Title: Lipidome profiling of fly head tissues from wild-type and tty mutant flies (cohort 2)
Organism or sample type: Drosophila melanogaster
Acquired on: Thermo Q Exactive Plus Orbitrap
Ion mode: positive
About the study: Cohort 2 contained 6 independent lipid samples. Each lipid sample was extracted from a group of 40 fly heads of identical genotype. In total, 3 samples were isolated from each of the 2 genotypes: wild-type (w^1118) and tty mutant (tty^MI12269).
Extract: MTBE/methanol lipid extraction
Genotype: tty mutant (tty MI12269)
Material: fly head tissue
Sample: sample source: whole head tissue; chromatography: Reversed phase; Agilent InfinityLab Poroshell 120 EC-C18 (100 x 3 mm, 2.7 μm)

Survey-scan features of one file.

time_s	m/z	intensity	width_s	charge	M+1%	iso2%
770	734.472	1.3e6	11	-	-	-
770	885.545	8.1e5	9	-	-	-
770	658.497	1.8e5	9	-	-	-
771	769.496	3.2e5	12	-	-	-
771	764.518	2.6e5	8	-	-	-
771	880.590	1.2e6	11	1	50	17
771	603.534	8.9e5	11	1	41	11
771	512.430	7.3e5	14	1	38	-
771	863.563	5.4e5	12	1	52	21
771	692.522	4.2e5	16	1	43	-
771	706.439	3.1e5	9	1	39	-
771	837.496	2.5e5	10	1	39	-
771	728.509	2.3e5	13	-	-	-
771	878.749	2.1e5	10	-	-	-
771	339.362	2.0e5	10	-	-	-
771	740.012	2.0e5	8	-	-	-
771	758.448	1.7e5	5	2	51	-
771	907.527	1.5e5	11	-	-	-
771	862.754	1.3e5	10	-	-	-
772	502.437	1.2e6	13	-	-	-
772	570.508	1.1e6	11	1	34	-
772	536.503	1.1e6	11	1	42	10
772	696.539	9.9e5	10	1	46	12
772	517.386	9.0e5	13	1	33	-
772	742.537	6.2e5	14	1	46	-
772	753.021	5.3e5	8	-	-	-
772	834.523	5.1e5	9	1	56	-
772	449.360	4.9e5	11	-	-	-
772	484.407	4.6e5	11	-	-	-
772	886.549	4.4e5	11	-	-	-
772	679.538	3.8e5	8	-	-	-
772	951.760	3.1e5	8	1	65	-
772	674.556	2.9e5	9	-	-	-
772	367.376	2.7e5	10	-	-	-
772	492.441	2.3e5	10	-	-	-
772	556.493	1.9e5	12	-	-	-
772	734.550	1.9e5	11	-	-	-
772	615.581	1.6e5	11	-	-	-
772	549.392	1.5e5	12	-	-	-
772	734.576	1.5e5	9	-	-	-
772	923.694	1.3e5	9	-	-	-
772	792.512	2.4e5	6	2	71	-
772	718.488	1.7e5	7	2	74	-
772	878.619	1.7e5	15	-	-	-
772	544.437	1.3e5	4	-	-	-
773	832.506	7.4e5	11	1	47	-
773	587.389	3.2e5	9	-	-	-
773	391.354	2.2e5	11	1	34	-
773	483.404	1.3e6	12	-	-	-
773	733.546	1.1e6	13	-	-	-
773	529.465	8.0e5	10	-	-	-
773	736.532	7.0e5	10	1	42	-
773	427.378	5.9e5	10	1	30	-
773	812.530	5.3e5	12	-	-	-
773	467.400	3.9e5	11	-	-	-
773	514.482	3.8e5	9	-	-	-
773	741.526	3.0e5	7	2	73	-
773	861.750	2.6e5	9	-	-	-
773	462.146	2.3e5	11	-	-	-
773	865.600	1.8e5	11	-	-	-
773	541.457	1.5e5	13	-	-	-
773	675.559	1.5e5	11	-	-	-
773	384.745	1.4e5	7	-	-	-
774	444.404	4.5e5	12	-	-	-
774	523.358	1.9e5	8	-	-	-
774	477.393	1.8e5	9	-	-	-
774	778.028	2.3e5	7	-	-	-
774	508.395	2.0e5	12	-	-	-
774	584.524	1.5e5	14	-	-	-
775	618.512	5.6e5	10	1	49	-
775	989.789	5.1e5	8	1	23	-
775	975.782	4.4e5	8	1	71	-
775	792.574	2.6e5	8	-	-	-
775	503.440	1.6e5	11	-	-	-
775	450.363	1.5e5	8	-	-	-
775	647.511	1.3e6	12	1	38	11
775	632.528	2.6e5	10	-	-	-
775	650.474	2.2e5	10	1	38	-
775	746.613	1.8e5	9	-	-	-
775	445.408	1.6e5	9	-	-	-
775	555.395	1.5e5	9	-	-	-
776	768.493	6.8e5	11	-	-	-
776	700.490	4.7e5	11	-	-	-
776	718.581	3.5e5	6	1	59	-
776	811.954	3.3e5	10	2	82	-
776	509.360	2.0e5	10	-	-	-
776	797.529	1.5e5	8	-	-	-
776	699.504	1.3e6	10	1	36	-
776	453.393	1.0e6	11	1	29	-
776	732.454	4.5e5	12	1	43	-
776	740.564	3.6e5	6	1	38	-
776	576.465	2.7e5	6	-	-	-
776	793.577	1.7e5	8	-	-	-
777	516.461	2.2e5	7	-	-	-
777	377.338	1.9e5	7	-	-	-
777	818.508	1.8e5	12	-	-	-
777	569.363	1.6e5	9	-	-	-
777	826.498	1.4e5	11	-	-	-
777	489.434	5.3e5	14	-	-	-
777	669.494	2.9e5	11	1	39	-
777	686.556	2.2e5	10	1	57	-
777	742.988	1.4e5	7	-	-	-
778	755.037	2.4e5	10	-	-	-
778	862.624	2.2e5	12	-	-	-
778	757.005	1.9e5	6	-	-	-
778	701.494	1.9e5	15	-	-	-
778	951.725	1.7e5	13	-	-	-
778	642.504	1.5e5	8	-	-	-
778	471.404	1.5e5	12	-	-	-
779	683.499	4.0e5	9	-	-	-
779	679.527	3.7e5	11	-	-	-
779	776.462	3.5e5	10	1	34	-
779	547.471	1.7e5	13	-	-	-
779	584.560	1.6e5	11	-	-	-
779	825.610	1.6e5	9	-	-	-
779	623.442	1.5e5	12	-	-	-
779	775.595	1.4e5	9	-	-	-
780	526.483	1.7e5	12	-	-	-
780	448.349	7.1e5	15	-	-	-
780	534.451	6.8e5	20	-	-	-
780	553.638	4.1e5	12	-	-	-
780	712.478	3.7e5	7	-	-	-
780	548.466	3.2e5	17	-	-	-
780	783.472	2.5e5	8	-	-	-
781	425.362	5.2e5	17	-	-	-
781	765.526	4.5e5	6	2	101	-
781	750.450	2.0e5	11	-	-	-
781	884.605	2.0e5	10	-	-	-
781	744.504	1.9e5	8	-	-	-
781	791.036	1.4e5	8	-	-	-
781	794.508	9.3e5	11	1	46	13
781	641.500	4.0e5	8	-	-	-
781	726.446	2.5e5	10	1	57	-
781	861.541	2.2e5	11	-	-	-
781	769.511	2.1e5	4	-	-	-
781	863.512	1.6e5	8	-	-	-
782	469.328	8.9e5	18	-	-	-
782	741.515	5.8e5	9	-	-	-
782	782.470	4.3e5	10	-	-	-
782	535.454	3.3e5	11	-	-	-
782	540.525	3.1e5	11	-	-	-
782	560.501	2.9e5	11	1	41	-
782	681.548	2.9e5	11	1	42	-
782	721.540	2.6e5	8	-	-	-
782	1014.801	2.4e5	10	-	-	-
782	703.475	2.2e5	10	-	-	-
782	1001.797	2.0e5	6	-	-	-
782	710.415	2.0e5	11	1	34	-
782	549.470	2.0e5	4	-	-	-
782	769.555	1.9e5	7	-	-	-
782	656.908	1.5e5	11	-	-	-
782	767.033	1.4e5	5	-	-	-
782	750.276	1.3e5	18	-	-	-
782	755.526	4.5e5	9	-	-	-
782	781.003	1.7e5	4	-	-	-
782	706.573	1.5e5	5	-	-	-
782	449.352	1.4e5	13	-	-	-
783	839.626	1.7e5	7	-	-	-
783	770.012	1.7e5	5	-	-	-
783	554.514	4.6e5	10	-	-	-
783	596.524	2.7e5	9	-	-	-
783	548.379	2.5e5	13	-	-	-
783	530.441	2.3e5	13	1	38	-
783	741.557	2.1e5	8	-	-	-
783	913.589	1.8e5	12	-	-	-
783	750.951	1.6e5	9	-	-	-
783	597.460	1.4e5	6	-	-	-
784	680.544	6.5e5	10	-	-	-
784	719.574	3.9e5	8	-	-	-
784	760.564	3.9e5	11	-	-	-
784	722.511	1.5e5	10	-	-	-
784	1002.801	1.5e5	7	-	-	-
784	790.534	1.5e5	5	-	-	-
784	305.251	1.3e5	16	-	-	-
784	426.365	1.8e5	13	-	-	-
784	603.458	1.6e5	14	-	-	-
784	728.295	1.4e5	19	-	-	-
785	470.332	2.9e5	14	-	-	-
785	543.401	2.4e5	8	1	31	-
785	745.005	2.1e5	9	-	-	-
785	555.517	2.1e5	10	-	-	-
785	311.257	1.6e5	10	-	-	-
785	814.605	1.6e5	8	-	-	-
785	547.375	6.7e5	11	-	-	-
785	758.470	6.0e5	11	-	-	-
785	720.538	5.5e5	12	-	-	-
785	779.037	5.4e5	11	-	-	-
785	492.412	5.3e5	12	-	-	-
785	860.538	4.6e5	10	-	-	-
785	1013.798	4.5e5	10	-	-	-
785	1039.813	3.0e5	7	1	57	-
785	540.535	2.7e5	9	-	-	-
785	1028.817	1.8e5	7	-	-	-
785	649.527	1.8e5	13	-	-	-
785	685.527	1.5e5	12	-	-	-
785	815.561	1.4e5	16	-	-	-
785	843.658	1.3e5	10	-	-	-
786	554.477	5.5e5	9	1	36	-
786	769.003	1.7e5	8	-	-	-
786	768.045	3.3e5	8	-	-	-
786	679.538	3.0e5	12	-	-	-
786	698.472	3.0e5	11	-	-	-
786	758.013	2.5e5	8	-	-	-
786	753.465	1.9e5	11	-	-	-
786	461.361	1.4e5	10	-	-	-
787	759.472	2.8e5	9	-	-	-
787	538.446	2.6e5	11	1	50	-
787	490.461	2.0e5	9	1	36	-
787	869.371	1.6e5	8	-	-	-
787	764.562	1.4e5	10	-	-	-
787	710.554	1.3e5	8	-	-	-
787	729.522	8.5e5	9	-	-	-
787	509.419	4.8e5	10	1	38	-
787	430.388	4.0e5	8	-	-	-
787	380.339	3.1e5	10	-	-	-
787	535.375	3.1e5	6	-	-	-
787	542.477	2.6e5	9	1	36	-
787	710.916	2.6e5	2	-	-	-
787	742.581	1.8e5	6	-	-	-
787	1157.699	1.3e5	8	1	67	-
788	752.462	3.7e5	12	-	-	-
788	689.558	2.8e5	7	-	-	-
788	814.558	2.7e5	14	-	-	-
788	766.534	1.3e6	13	1	55	-
788	521.511	1.8e5	10	-	-	-
789	479.409	9.6e5	12	1	46	-
789	664.536	7.9e5	9	1	16	-
789	1015.813	7.2e5	7	-	-	-
789	781.053	3.5e5	5	-	-	-
789	886.553	3.3e5	8	-	-	-
789	435.344	2.8e5	5	1	31	-
789	516.425	2.1e5	10	-	-	-
789	1027.813	1.9e5	9	-	-	-
789	771.019	1.9e5	4	-	-	-
789	805.051	2.6e5	6	-	-	-
789	699.483	2.4e5	6	-	-	-
789	1135.717	1.5e5	11	-	-	-
790	760.627	8.3e5	10	-	-	-
790	820.523	6.3e5	10	1	48	-
790	1003.813	5.1e5	7	1	87	26
790	791.541	3.6e5	8	2	97	-
790	705.490	3.1e5	7	1	57	-
790	1152.744	1.9e5	7	-	-	-
790	686.518	1.5e5	8	-	-	-
790	717.515	1.1e6	13	1	16	-
790	740.652	6.6e5	10	-	-	-
790	1016.816	5.7e5	5	-	-	-
790	497.419	2.8e5	13	-	-	-
790	794.061	2.6e5	6	2	86	-
790	573.527	2.6e5	4	-	-	-
790	510.410	1.9e5	8	-	-	-
790	690.561	1.4e5	9	-	-	-
791	651.343	4.1e5	9	1	32	-
791	686.473	2.8e5	8	-	-	-
791	516.453	2.5e5	12	-	-	-
791	530.477	1.2e6	8	1	37	8
791	379.335	1.0e6	11	-	-	-
791	557.417	3.9e5	10	1	41	-
791	887.556	2.2e5	11	-	-	-
791	767.036	2.2e5	5	-	-	-
791	397.346	2.1e5	5	-	-	-
791	586.540	1.6e5	9	-	-	-
791	745.511	1.3e5	5	2	97	-
791	643.515	1.3e5	11	-	-	-
792	520.508	4.8e5	9	-	-	-
792	761.631	4.1e5	8	-	-	-
792	573.487	3.8e5	6	1	55	-
792	741.567	3.8e5	3	-	-	-
792	737.640	2.5e5	12	-	-	-
792	793.554	2.4e5	14	-	-	-
792	816.629	1.8e5	9	-	-	-
792	709.544	1.4e5	23	-	-	-
793	719.586	9.8e5	12	-	-	-
793	469.415	8.6e5	9	-	-	-
793	665.493	7.6e5	10	-	-	-
793	572.524	6.4e5	10	-	-	-
793	769.536	4.1e5	11	-	-	-
793	674.530	3.0e5	9	-	-	-
793	589.404	2.8e5	8	-	-	-
793	682.560	2.5e5	8	-	-	-
793	762.648	1.9e5	8	-	-	-
793	748.632	1.9e5	12	-	-	-
793	760.511	1.6e5	8	-	-	-
793	802.613	1.6e5	13	-	-	-
793	498.423	1.5e5	10	-	-	-
793	837.542	1.4e5	12	-	-	-
793	769.053	3.2e5	6	-	-	-
793	780.044	3.1e5	5	-	-	-
793	691.537	2.6e5	6	1	46	-
794	703.509	1.1e6	12	1	22	-
794	786.580	3.3e5	12	-	-	-
794	532.469	2.4e5	12	-	-	-
794	771.512	2.1e5	10	-	-	-
794	347.291	1.5e5	8	-	-	-
794	687.475	1.3e5	8	-	-	-
794	673.527	7.5e5	12	-	-	-
794	510.487	6.8e5	10	1	45	-
794	524.379	5.9e5	9	-	-	-
794	724.488	3.6e5	11	-	-	-
794	801.610	2.7e5	15	-	-	-
794	812.540	2.7e5	8	1	57	-
794	755.036	2.0e5	8	-	-	-
794	744.045	2.0e5	9	-	-	-
794	492.477	1.8e5	10	-	-	-
794	695.509	1.4e5	10	-	-	-
794	470.418	1.3e5	11	-	-	-
794	819.656	1.3e5	9	-	-	-
795	552.461	6.9e5	11	1	40	-
795	487.377	2.7e5	8	-	-	-
795	487.426	1.8e5	9	-	-	-
795	785.488	1.8e5	12	-	-	-
795	488.381	1.7e5	7	-	-	-
796	599.503	3.1e5	12	-	-	-
796	779.481	2.5e5	6	-	-	-
796	815.626	2.4e5	14	-	-	-
796	725.491	2.1e5	13	-	-	-
796	1162.736	1.7e5	18	-	-	-
796	791.561	6.1e5	13	1	21	-
796	770.508	5.8e5	9	-	-	-
796	792.549	5.6e5	11	-	-	-
796	841.641	4.0e5	7	-	-	-
796	772.574	3.7e5	7	-	-	-
796	703.537	3.0e5	11	-	-	-
796	599.485	2.6e5	4	-	-	-
796	720.588	2.6e5	11	-	-	-
796	534.487	2.5e5	5	-	-	-
796	836.538	2.5e5	12	-	-	-
796	556.529	2.1e5	18	-	-	-
796	573.472	1.9e5	12	-	-	-
796	759.020	1.9e5	9	-	-	-
796	552.534	1.8e5	13	-	-	-
796	594.943	1.7e5	4	-	-	-
796	666.496	1.6e5	13	-	-	-
797	500.352	1.8e5	13	-	-	-
797	325.309	1.8e5	4	-	-	-
797	712.571	1.5e5	7	-	-	-
797	1029.829	1.5e5	7	1	74	-
797	598.451	1.3e5	6	-	-	-
798	771.571	1.1e6	13	-	-	-
798	1017.829	7.7e5	6	-	-	-
798	778.477	4.8e5	10	-	-	-
798	777.610	4.7e5	9	-	-	-
798	842.645	2.3e5	7	-	-	-
798	554.426	1.7e5	8	-	-	-
798	1183.714	1.7e5	9	-	-	-
798	545.417	7.6e5	11	1	37	-
798	784.484	5.5e5	8	-	-	-
798	791.625	3.8e5	9	1	36	-
798	734.470	3.2e5	10	1	48	-
798	796.583	3.1e5	16	-	-	-
798	828.629	2.6e5	10	-	-	-
798	662.231	2.4e5	10	-	-	-
798	557.496	2.1e5	14	-	-	-
798	1178.759	2.0e5	16	1	89	-
798	600.489	1.8e5	13	-	-	-
798	573.462	1.8e5	6	1	48	-
798	793.052	1.8e5	8	-	-	-
798	729.465	1.6e5	9	-	-	-
798	486.355	1.6e5	10	-	-	-
799	730.582	4.6e5	10	1	53	-
799	599.476	2.5e5	5	-	-	-
799	309.226	2.0e5	10	-	-	-
799	549.462	2.0e5	2	-	-	-
799	669.333	2.0e5	8	-	-	-
799	549.473	3.2e5	6	-	-	-
799	544.457	2.9e5	9	-	-	-
799	542.441	2.0e5	8	-	-	-
800	763.311	1.2e6	8	1	32	-
800	790.559	1.1e6	14	-	-	-
800	702.588	7.0e5	8	-	-	-
800	556.493	6.3e5	10	-	-	-
800	1018.832	6.3e5	6	1	42	-
800	827.625	3.9e5	11	-	-	-
800	773.352	2.4e5	16	-	-	-
800	752.563	2.2e5	8	1	36	-
800	550.490	2.0e5	10	-	-	-
800	778.307	1.9e5	12	-	-	-
800	505.424	3.2e5	11	-	-	-
800	578.477	2.8e5	12	-	-	-
800	728.462	2.8e5	9	-	-	-
800	797.587	2.2e5	10	-	-	-
800	816.622	2.1e5	4	-	-	-
800	539.162	2.1e5	10	-	-	-
800	817.577	2.1e5	11	-	-	-
800	368.388	1.8e5	12	-	-	-
800	704.540	1.6e5	10	-	-	-
800	612.556	1.4e5	8	-	-	-
801	685.526	4.4e5	8	1	65	-
801	352.238	3.5e5	10	-	-	-
801	724.571	2.9e5	9	1	61	-
801	1187.748	1.7e5	17	1	105	-
802	678.506	6.0e5	12	1	46	-
802	862.553	5.0e5	10	1	43	-
802	643.310	4.8e5	9	-	-	-
802	549.487	4.4e5	9	-	-	-
802	598.540	4.2e5	10	-	-	-
802	757.054	3.2e5	9	-	-	-
802	757.329	3.2e5	19	-	-	-
802	768.043	2.7e5	10	-	-	-
802	531.471	2.7e5	12	-	-	-
